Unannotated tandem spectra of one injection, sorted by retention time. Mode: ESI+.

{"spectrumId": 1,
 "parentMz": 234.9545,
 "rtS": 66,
 "mz_array": [84.9676, 118.9478, 122.9679, 143.9910, 168.9230, 186.9406, 196.9263, 198.9321, 201.9273, 203.9403, 204.9507, 213.9258, 216.9419, 234.9527],
 "intensity_array": [6, 6, 6, 7, 14, 20, 6, 11, 7, 20, 18, 11, 19, 100]}

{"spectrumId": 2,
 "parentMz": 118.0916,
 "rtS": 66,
 "mz_array": [76.9877, 77.0140, 78.9915, 85.9918, 88.0322, 94.9988, 97.0027, 100.0465, 100.1191, 104.0021, 112.9893, 113.0085, 115.0118, 118.0941],
 "intensity_array": [7, 6, 12, 14, 19, 42, 35, 7, 7, 100, 7, 15, 14, 16]}

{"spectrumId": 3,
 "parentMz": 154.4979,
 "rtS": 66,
 "mz_array": [77.0002, 78.9935, 97.0003, 104.0010, 115.9744, 116.0122, 116.9382, 124.9808, 132.0032, 133.9834, 134.9481, 142.9897, 143.9943, 152.9582],
 "intensity_array": [6, 7, 14, 13, 12, 7, 10, 14, 9, 56, 15, 100, 7, 13]}

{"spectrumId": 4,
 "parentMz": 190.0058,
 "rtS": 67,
 "mz_array": [84.9665, 102.9761, 114.9859, 115.0148, 120.9887, 134.9484, 136.9632, 139.0008, 152.9619, 156.9704, 170.9652, 171.1935, 173.1430, 186.9373],
 "intensity_array": [100, 15, 3, 3, 7, 13, 3, 9, 6, 3, 7, 4, 3, 7]}

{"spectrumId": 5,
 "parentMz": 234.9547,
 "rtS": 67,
 "mz_array": [84.9682, 152.9562, 168.9255, 169.9337, 185.9276, 186.9378, 198.9211, 201.9239, 203.9466, 204.9461, 213.9193, 216.9417, 219.9437, 234.9542],
 "intensity_array": [11, 9, 18, 7, 9, 9, 17, 14, 8, 16, 9, 22, 8, 100]}

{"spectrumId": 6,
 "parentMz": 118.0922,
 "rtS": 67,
 "mz_array": [77.9473, 85.9931, 94.9970, 104.0021, 112.8393, 113.0076, 115.0707, 118.0911],
 "intensity_array": [6, 10, 26, 100, 6, 10, 3, 16]}

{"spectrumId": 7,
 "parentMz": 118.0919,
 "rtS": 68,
 "mz_array": [78.9917, 82.9845, 85.9925, 86.9909, 90.9542, 94.9977, 97.0015, 103.9387, 104.0030, 104.0655, 105.0100, 107.0081, 113.0064, 118.0931],
 "intensity_array": [5, 5, 5, 5, 6, 23, 25, 6, 100, 5, 6, 5, 27, 22]}

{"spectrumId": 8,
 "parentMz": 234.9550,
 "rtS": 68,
 "mz_array": [79.0600, 84.9661, 140.9840, 150.9756, 166.9714, 167.9216, 169.9387, 174.9907, 186.9417, 193.9578, 198.9366, 204.9526, 216.9461, 234.9559],
 "intensity_array": [4, 7, 4, 4, 5, 4, 4, 6, 8, 5, 10, 10, 12, 100]}

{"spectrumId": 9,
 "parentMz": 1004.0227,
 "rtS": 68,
 "mz_array": [84.0872, 84.9672, 86.1060, 102.9782, 138.9953, 393.8696, 595.0048, 657.7229, 713.1726, 789.9916, 922.0094, 943.9923, 944.9807, 945.6487],
 "intensity_array": [100, 28, 24, 17, 7, 7, 8, 8, 7, 15, 21, 76, 9, 7]}

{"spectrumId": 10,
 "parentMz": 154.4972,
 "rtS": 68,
 "mz_array": [75.0342, 79.0651, 94.9968, 97.0017, 104.0018, 105.0055, 106.9711, 109.0298, 124.9818, 133.9834, 134.9463, 142.9907, 145.0087, 152.9605],
 "intensity_array": [7, 11, 8, 23, 21, 10, 10, 8, 14, 54, 13, 100, 9, 13]}

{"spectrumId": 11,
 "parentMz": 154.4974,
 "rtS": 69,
 "mz_array": [94.9979, 99.0102, 103.9742, 104.0032, 105.0004, 115.9743, 117.0093, 133.9859, 134.0541, 134.9442, 138.0580, 142.9900, 150.9698, 152.9551],
 "intensity_array": [8, 8, 13, 39, 9, 9, 8, 68, 10, 18, 7, 100, 9, 14]}

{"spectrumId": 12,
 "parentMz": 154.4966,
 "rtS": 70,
 "mz_array": [90.9564, 97.0014, 97.0174, 104.0015, 106.9729, 112.0817, 115.9740, 116.9906, 133.9846, 135.0007, 136.9447, 142.9893, 146.9988, 152.9590],
 "intensity_array": [9, 13, 9, 39, 16, 7, 21, 8, 59, 17, 7, 100, 8, 14]}

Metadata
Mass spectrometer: impact
Method: LC-MS C18 positive ESI, maXis Impact
Run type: blank
Keywords: Chagas, fecal, Trypanosoma cruzi
